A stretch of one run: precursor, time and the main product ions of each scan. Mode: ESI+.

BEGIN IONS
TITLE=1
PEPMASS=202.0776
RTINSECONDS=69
143.0816 69
160.0957 72
173.9451 75
183.0611 69
183.9086 86
189.0308 64
202.0745 100
END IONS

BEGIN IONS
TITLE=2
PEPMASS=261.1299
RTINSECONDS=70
144.1050 9
171.0358 12
187.0330 7
189.0502 7
205.0348 7
214.1428 8
216.0777 7
217.0367 9
217.0677 10
221.0301 7
237.0320 9
243.8711 5
244.1015 7
245.9712 11
250.9771 8
261.1324 100
END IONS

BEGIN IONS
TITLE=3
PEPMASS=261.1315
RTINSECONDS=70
130.0874 9
175.0051 7
185.0147 6
207.0508 5
221.0162 6
231.0271 8
232.9220 7
235.0507 10
244.1164 6
257.0350 4
261.1295 100
END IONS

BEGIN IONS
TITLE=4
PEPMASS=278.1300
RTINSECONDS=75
115.0375 11
116.0686 9
137.0584 16
161.0930 11
182.1235 15
182.8993 8
201.0291 12
203.1181 10
211.0291 8
215.0257 8
220.0955 8
254.9668 12
255.0177 10
259.1145 100
260.1196 31
261.1202 17
276.0293 10
278.1295 19
END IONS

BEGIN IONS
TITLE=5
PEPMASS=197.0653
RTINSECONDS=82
109.0635 7
118.0860 9
128.9835 7
133.1116 8
140.0436 7
149.9601 8
153.1006 5
158.0634 9
164.0671 7
167.0832 7
197.0664 100
END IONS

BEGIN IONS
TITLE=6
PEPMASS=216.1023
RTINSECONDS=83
121.0608 100
138.0941 36
153.0687 30
153.0868 30
162.0065 30
173.9658 34
181.0825 46
187.1186 31
197.1559 33
199.0271 31
204.9343 26
205.0384 29
206.9169 37
213.0284 76
216.1029 46
END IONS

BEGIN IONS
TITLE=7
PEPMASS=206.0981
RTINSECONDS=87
75.0200 6
98.0548 5
115.0561 5
118.0654 13
132.0786 8
141.0879 4
142.0629 6
143.0711 4
144.0830 18
146.0593 34
147.0648 4
159.0889 9
170.0620 12
174.9700 4
188.0694 100
189.0719 11
194.9415 5
206.0973 3
END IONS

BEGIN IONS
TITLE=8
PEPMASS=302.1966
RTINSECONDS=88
102.0929 20
123.1149 14
133.0851 5
137.1318 6
143.0533 5
171.0992 8
184.1670 6
187.0278 4
191.0173 6
192.8716 8
210.9872 5
223.1258 7
239.8816 6
265.9565 7
268.9887 7
278.0280 9
283.1780 5
302.1973 100
END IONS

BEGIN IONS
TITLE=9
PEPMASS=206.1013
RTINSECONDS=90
81.0692 5
115.0554 5
117.0519 4
118.0521 5
130.0639 7
132.0873 5
143.0708 8
143.9314 6
144.0788 8
146.0601 97
147.0573 5
148.8969 5
159.0917 10
160.0761 7
170.0586 13
171.0593 5
188.0696 100
189.0728 16
END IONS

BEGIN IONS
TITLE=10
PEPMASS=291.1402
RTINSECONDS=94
89.0644 9
98.9771 5
130.0625 9
130.9978 5
173.0752 9
221.0099 9
246.9136 9
275.2377 7
289.1388 7
291.1414 100
END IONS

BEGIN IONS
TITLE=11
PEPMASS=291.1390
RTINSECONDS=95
174.1003 5
178.9852 4
183.1761 5
190.1219 3
196.9346 4
205.0424 7
221.0721 6
227.0563 4
245.0701 6
246.1240 5
269.0079 4
273.0815 5
280.9038 5
289.1004 3
291.1408 100
END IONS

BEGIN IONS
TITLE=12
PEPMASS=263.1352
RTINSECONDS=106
261.1304 100
263.1352 29
END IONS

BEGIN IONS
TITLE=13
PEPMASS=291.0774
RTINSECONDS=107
130.9996 6
133.0160 14
151.0245 9
155.0487 5
163.0253 8
177.0388 7
181.0413 6
195.0519 6
203.0601 6
221.0629 11
231.0826 6
237.1085 6
239.0807 10
247.0822 8
251.0793 10
265.0902 11
289.0881 53
291.0757 100
END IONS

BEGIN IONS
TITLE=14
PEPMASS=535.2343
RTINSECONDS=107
261.1299 22
297.0361 3
297.0920 100
298.0954 11
END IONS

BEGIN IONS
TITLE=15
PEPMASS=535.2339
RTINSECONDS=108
229.1097 3
261.1311 21
262.1350 2
297.0909 100
298.0942 10
END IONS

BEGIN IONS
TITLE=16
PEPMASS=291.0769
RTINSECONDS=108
145.0146 4
151.0296 5
152.9333 5
177.0005 5
177.0421 6
191.9620 4
207.0503 13
221.0706 7
225.0511 5
231.0823 15
232.0836 7
239.0716 5
246.0408 5
249.0574 4
252.0820 4
265.0970 6
289.0898 100
291.0811 89
END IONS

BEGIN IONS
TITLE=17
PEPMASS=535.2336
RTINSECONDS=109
261.1290 24
262.1337 4
297.0428 4
297.0901 100
298.0927 15
299.0992 3
382.1280 2
516.1070 2
535.2339 2
END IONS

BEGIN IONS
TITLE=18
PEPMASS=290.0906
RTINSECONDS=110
92.9907 10
100.8587 7
140.0153 9
161.0780 8
167.0335 10
177.0415 10
195.0641 14
210.9831 7
221.0703 11
226.1437 9
227.2022 9
231.0824 28
233.0774 10
251.0765 13
252.1290 9
273.0891 10
288.1026 10
290.0908 100
END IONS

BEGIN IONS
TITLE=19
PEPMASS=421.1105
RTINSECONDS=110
162.1487 6
171.1073 6
195.0595 6
240.1469 5
243.1042 6
261.1246 7
262.1215 7
303.1318 5
331.0607 6
346.8546 6
357.0965 6
365.1729 6
393.0405 7
399.0656 7
419.0572 6
419.0917 7
419.2029 6
421.1115 100
END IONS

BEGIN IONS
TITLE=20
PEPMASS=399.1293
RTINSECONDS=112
130.0466 8
133.9790 7
161.1052 11
230.8540 8
233.0685 7
277.1075 8
287.1426 7
305.1564 100
307.1488 14
314.1107 9
319.1377 16
321.1247 24
335.1738 32
361.1249 10
363.1065 8
377.4376 7
384.9944 8
399.1336 27
END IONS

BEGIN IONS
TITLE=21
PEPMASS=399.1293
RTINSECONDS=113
84.0797 5
193.1585 5
200.1085 5
228.9627 7
251.0565 5
263.0214 5
273.1372 9
282.8997 7
288.8810 5
305.1560 100
306.1642 8
307.1691 6
331.2035 7
335.1644 10
360.1152 5
366.9912 6
397.1006 7
399.1310 41
END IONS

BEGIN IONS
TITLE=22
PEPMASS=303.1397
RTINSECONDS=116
110.0660 7
141.0744 8
147.0928 6
155.0992 6
156.1380 5
158.1166 8
174.1035 9
182.1161 7
195.1116 9
229.1916 7
242.0815 7
246.8823 6
263.0422 11
271.1951 6
279.0332 6
292.0700 11
301.1904 6
303.1397 100
END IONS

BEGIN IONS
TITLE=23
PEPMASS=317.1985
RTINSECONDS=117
87.0434 100
88.0443 11
89.0556 17
131.0689 14
133.0847 6
157.0865 5
175.0953 63
176.0976 4
219.1248 6
245.1375 7
263.1488 60
264.1536 14
265.1534 5
281.1560 9
282.1590 4
297.0459 8
298.1901 4
315.1898 6
END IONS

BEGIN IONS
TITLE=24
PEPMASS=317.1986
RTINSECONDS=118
87.0429 100
88.0451 13
89.0577 14
131.0695 12
133.0836 4
139.0745 3
173.0845 3
175.0952 100
176.0992 11
191.0571 3
201.1086 4
219.1244 9
245.1350 9
262.8688 3
263.1476 80
264.1529 14
281.1602 14
298.1868 3
END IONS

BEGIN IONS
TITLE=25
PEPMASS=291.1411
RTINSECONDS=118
96.9963 5
109.0380 6
149.1300 3
168.9220 4
189.0518 7
189.1012 6
208.1336 5
224.0300 4
248.1167 4
248.9841 4
259.1139 35
268.9466 5
273.1331 6
291.1389 100
END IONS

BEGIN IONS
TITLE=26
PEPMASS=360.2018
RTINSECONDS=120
99.1148 3
102.0898 54
123.1139 5
128.1026 6
140.0713 3
159.0300 7
200.9881 4
247.0422 3
248.1660 4
248.9448 4
273.1045 3
283.1160 3
331.0195 3
338.7355 4
340.2227 3
342.0716 4
356.7014 4
360.2007 100
END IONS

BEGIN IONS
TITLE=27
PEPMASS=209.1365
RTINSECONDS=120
103.0719 11
115.9673 8
116.0508 11
126.0554 7
133.0361 7
133.0692 6
133.0858 14
147.0984 8
150.1085 9
155.9838 9
156.0555 9
160.0743 11
162.0524 100
163.0509 6
165.1094 9
167.0333 9
186.0549 8
190.0442 16
END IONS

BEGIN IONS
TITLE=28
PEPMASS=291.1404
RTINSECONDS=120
98.0591 8
122.0140 9
171.1397 8
189.0269 11
229.2070 7
259.1132 25
260.1190 30
275.0944 7
282.0258 18
285.1033 7
289.1577 7
291.1384 100
END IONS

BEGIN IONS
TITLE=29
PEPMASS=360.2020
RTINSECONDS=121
102.0903 25
121.0966 7
123.1147 30
128.0928 8
135.1168 14
165.0200 7
172.9290 8
177.0231 8
202.0870 13
269.0947 7
281.1247 9
288.1659 9
289.0826 9
300.0100 9
318.8803 9
339.0638 8
358.1409 9
360.1979 100
END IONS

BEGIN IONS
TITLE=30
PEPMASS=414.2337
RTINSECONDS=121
115.0157 26
149.0406 33
166.0586 57
169.1083 38
191.0374 33
207.0544 26
225.1051 33
241.1401 30
246.1329 32
259.1653 38
261.1240 31
287.1484 33
293.0738 38
341.8779 37
371.0645 53
395.1279 33
398.0971 29
414.2308 100
END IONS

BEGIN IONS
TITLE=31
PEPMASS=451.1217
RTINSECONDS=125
133.0868 3
142.9365 13
148.0707 3
177.1170 4
238.0408 3
264.1167 4
291.1151 5
291.1525 4
312.0975 4
318.1497 4
331.1733 10
333.1035 3
362.0409 4
365.0952 4
371.1600 6
397.9807 4
413.1176 3
451.1222 100
END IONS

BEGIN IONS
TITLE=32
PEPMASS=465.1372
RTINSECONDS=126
89.0587 5
131.0832 2
133.0567 2
140.0642 2
156.0759 2
177.1238 2
183.1035 2
195.0532 2
204.0504 2
227.0591 2
239.0937 3
265.2245 3
283.1798 3
346.0981 2
347.2538 2
398.1629 2
438.1592 2
465.1369 100
END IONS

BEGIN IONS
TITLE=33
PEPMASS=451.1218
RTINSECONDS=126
113.0597 4
145.8981 3
178.0902 4
194.1183 4
217.0392 3
251.0766 3
261.0319 3
280.1582 3
283.1329 3
289.0191 3
321.1261 3
331.1699 13
382.1294 3
425.0736 3
434.2126 3
448.1844 3
449.1429 11
451.1199 100
END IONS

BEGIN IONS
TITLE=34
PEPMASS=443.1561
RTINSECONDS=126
139.0648 7
142.9978 10
145.0151 9
161.0656 10
189.0381 10
207.0489 9
253.0997 9
301.0806 9
305.1634 8
329.1557 7
347.1016 7
349.1218 7
349.1817 100
350.1899 18
365.1419 8
379.1858 17
398.2319 9
443.1530 74
END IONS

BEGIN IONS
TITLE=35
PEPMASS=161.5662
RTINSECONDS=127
97.0614 7
100.0282 6
113.0350 25
117.0385 4
119.0007 5
119.0341 4
126.0438 44
133.0547 5
135.0479 22
137.0116 7
138.0452 7
139.0518 100
139.9769 4
140.0508 8
143.0064 6
145.0169 15
148.0536 38
154.9660 3
END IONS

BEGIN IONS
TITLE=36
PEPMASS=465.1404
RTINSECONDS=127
87.0444 8
140.0703 9
144.0827 10
195.0574 9
199.0639 8
208.0490 11
245.1252 9
283.1689 10
294.0728 11
332.0421 9
333.0949 8
339.1180 10
355.1114 9
370.7519 13
439.8329 9
462.2166 9
462.2649 13
465.1369 100
END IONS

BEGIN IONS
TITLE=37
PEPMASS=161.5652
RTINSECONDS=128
100.9867 14
113.0350 14
117.0303 6
117.1423 6
119.0022 9
122.0417 5
123.0406 5
126.0438 48
132.0450 5
135.0475 5
137.0088 8
139.0503 100
139.9809 5
144.9229 4
145.0187 19
146.0413 4
148.0565 30
END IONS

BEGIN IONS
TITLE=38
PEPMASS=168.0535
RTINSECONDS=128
84.9577 3
91.0205 1
104.0296 1
115.0078 2
116.9631 1
117.0383 2
121.1037 1
126.0429 19
138.0888 1
139.0521 19
142.0413 1
145.0166 4
148.0554 8
151.0917 1
154.9728 1
155.0444 1
161.0033 1
168.0531 100
END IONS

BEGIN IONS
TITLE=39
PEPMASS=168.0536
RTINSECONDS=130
108.0334 2
113.0364 2
115.9794 2
118.9975 3
124.0255 3
126.0391 8
130.0439 3
135.0506 3
139.0491 13
141.0516 3
143.9953 4
146.0405 2
148.0563 20
153.0388 3
155.0466 6
163.0274 3
164.0404 4
168.0531 100
END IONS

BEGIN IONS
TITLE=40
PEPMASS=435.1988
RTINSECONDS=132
89.0554 8
109.0055 14
133.0896 7
135.0200 6
153.0302 20
195.0480 7
240.0876 8
245.0720 7
274.0467 6
279.7727 7
285.1008 7
339.1333 16
349.1851 9
371.1421 7
405.1772 8
413.1680 8
417.1883 54
435.2017 100
END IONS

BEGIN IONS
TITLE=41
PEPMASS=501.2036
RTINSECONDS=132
105.0701 10
192.0065 11
263.0166 12
265.0544 12
290.0787 11
293.1350 10
349.1775 23
350.1890 12
377.0812 11
381.2428 9
389.1220 9
393.2119 20
417.2090 11
431.0975 12
439.1705 21
483.1938 12
499.1737 17
501.2044 100
END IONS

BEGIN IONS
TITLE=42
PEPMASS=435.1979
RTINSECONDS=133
89.0569 5
124.0747 5
124.9965 6
135.0193 14
151.0154 5
153.0301 21
175.0975 6
197.0531 6
282.0891 7
284.1778 7
297.1884 4
339.1279 5
349.1861 5
381.4416 4
391.1804 4
417.1881 44
418.1907 11
435.1994 100
END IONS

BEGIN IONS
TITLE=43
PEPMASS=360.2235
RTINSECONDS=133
85.0262 15
87.0415 100
89.0574 22
103.0355 16
129.0539 13
131.0710 14
133.0855 23
175.1015 13
219.1257 36
237.1289 16
293.1270 11
305.1572 33
307.1730 51
308.1720 13
323.1717 18
324.1665 12
341.1751 13
358.1790 12
END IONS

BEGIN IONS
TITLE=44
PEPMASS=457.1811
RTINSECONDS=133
113.0585 9
153.0555 9
163.0691 12
173.0689 9
192.9803 8
215.1388 10
297.1404 10
310.0495 9
317.1492 10
331.1764 27
377.0279 10
411.1334 11
438.6736 9
439.1044 9
439.1709 39
455.0920 8
455.1353 23
457.1814 100
END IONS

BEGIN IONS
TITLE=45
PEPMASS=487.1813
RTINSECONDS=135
199.0531 5
204.0875 4
217.0996 4
233.0660 7
251.0867 4
279.0680 4
301.0801 6
327.1752 7
327.1989 12
361.1882 7
389.7036 4
393.2073 100
394.2116 18
409.1740 9
415.8469 5
423.2171 25
484.1587 4
487.1826 76
END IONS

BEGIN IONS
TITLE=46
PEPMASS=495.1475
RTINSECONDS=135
133.0933 3
287.1490 4
325.1171 2
336.2118 2
340.7063 2
351.3930 2
361.0900 2
375.1939 11
376.2221 3
400.7154 2
427.1477 2
429.7268 2
452.1987 2
467.7113 2
476.0460 2
493.1683 7
493.2073 3
495.1480 100
END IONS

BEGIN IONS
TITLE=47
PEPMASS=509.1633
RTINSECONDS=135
89.0601 5
133.0881 5
177.1102 6
195.0623 8
243.0914 3
243.1201 4
265.1041 3
291.0387 4
327.1984 18
328.2007 3
349.1835 8
354.0442 4
391.0373 3
393.2061 4
395.2114 5
480.1776 4
507.1127 4
509.1641 100
END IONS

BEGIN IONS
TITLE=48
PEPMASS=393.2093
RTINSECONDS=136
187.0442 5
222.1367 5
226.1771 3
226.9860 4
231.0788 4
233.1006 4
247.1108 4
248.1333 4
283.1064 3
314.0760 3
316.0795 3
324.0386 4
335.0737 3
336.1009 5
357.0863 5
391.1279 3
391.1958 9
393.2065 100
END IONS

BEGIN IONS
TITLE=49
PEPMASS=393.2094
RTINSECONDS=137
89.0591 7
120.0463 7
123.0516 6
195.1263 12
219.0789 7
220.1369 6
225.2100 7
227.0492 6
228.9097 9
249.0710 12
256.9664 6
262.1648 6
280.0485 7
298.1755 8
303.1439 7
374.1625 7
391.1600 22
393.2079 100
END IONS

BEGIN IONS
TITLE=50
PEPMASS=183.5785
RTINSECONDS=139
100.9892 3
113.9640 2
119.0020 6
124.9918 3
126.0438 4
135.0480 5
139.0515 18
145.0169 3
148.0555 16
159.9646 3
161.0126 4
161.0639 100
163.0254 16
181.0391 7
END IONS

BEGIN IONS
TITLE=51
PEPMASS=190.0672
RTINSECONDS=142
85.9429 2
99.0392 3
126.0422 6
129.0898 5
131.0862 3
135.0475 6
137.1317 3
138.9760 4
139.0541 13
142.0371 3
146.0443 2
148.0580 7
152.0569 3
153.0589 2
159.0334 2
161.0637 35
181.0386 8
190.0665 100
END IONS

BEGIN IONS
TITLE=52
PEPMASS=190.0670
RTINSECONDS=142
127.0721 4
129.0920 9
139.0491 6
139.9864 6
146.0610 23
148.0532 8
161.0651 23
170.0262 7
170.9614 9
174.0511 7
190.0658 100
END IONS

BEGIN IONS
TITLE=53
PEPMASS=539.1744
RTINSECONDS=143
129.0878 2
131.0082 2
283.1110 2
287.0428 2
287.1276 3
351.1617 2
369.8896 2
419.2259 18
420.2344 2
437.2384 8
438.2367 2
439.2257 2
459.2184 2
477.5467 2
526.2510 2
536.2274 3
537.1977 4
539.1749 100
END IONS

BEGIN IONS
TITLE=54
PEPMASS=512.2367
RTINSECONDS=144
86.0308 4
89.0603 16
117.0929 5
133.0831 28
175.0936 5
177.1087 14
399.0889 5
415.2527 46
416.2561 13
419.0703 4
432.2770 100
433.2838 31
434.2837 10
437.2325 8
447.2366 7
492.1535 4
509.1725 4
509.2164 5
END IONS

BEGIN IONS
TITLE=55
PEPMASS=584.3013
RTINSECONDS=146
109.0051 11
121.1039 15
133.0831 18
153.0291 16
211.0709 13
217.1023 13
303.1269 13
401.9222 12
417.2796 13
526.1401 12
567.2802 100
568.2686 43
581.1785 20
581.2523 19
581.7979 13
582.1884 15
582.2700 20
584.2950 30
END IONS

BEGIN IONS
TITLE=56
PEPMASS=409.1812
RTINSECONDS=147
145.0161 1
177.1138 1
207.0532 2
263.1065 1
319.1367 2
407.1873 59
409.1822 100
END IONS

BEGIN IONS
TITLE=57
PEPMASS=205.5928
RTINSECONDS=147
119.0013 5
126.0429 14
130.0427 3
130.9313 4
135.0458 6
139.0512 21
143.0022 10
145.0165 22
148.0593 3
152.0621 4
161.0637 85
163.0273 37
181.0394 24
183.0764 100
184.0797 5
189.0430 16
196.0835 6
END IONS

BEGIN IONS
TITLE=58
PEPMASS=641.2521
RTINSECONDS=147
89.0585 17
133.0845 24
156.0105 14
177.1112 10
271.0307 14
371.2270 100
372.2305 18
373.2310 3
END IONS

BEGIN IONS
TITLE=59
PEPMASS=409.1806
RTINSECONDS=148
163.0259 2
205.0861 2
233.0729 3
277.0926 2
321.1175 3
331.1741 2
349.1820 7
407.0786 2
407.1875 74
409.1825 100
END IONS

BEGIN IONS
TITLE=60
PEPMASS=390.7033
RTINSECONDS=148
89.0584 45
90.0618 3
133.0847 43
134.0879 4
177.1110 20
178.1148 2
205.0907 8
221.1377 5
283.1747 3
327.2018 3
371.2271 100
372.2304 25
373.2322 6
388.2537 17
END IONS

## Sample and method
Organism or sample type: Homo sapiens
Acquired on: maXis
Study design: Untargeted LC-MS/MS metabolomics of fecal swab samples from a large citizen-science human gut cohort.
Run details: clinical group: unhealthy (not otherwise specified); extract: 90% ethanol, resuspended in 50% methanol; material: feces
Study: AmericanGut3K dataset
Repository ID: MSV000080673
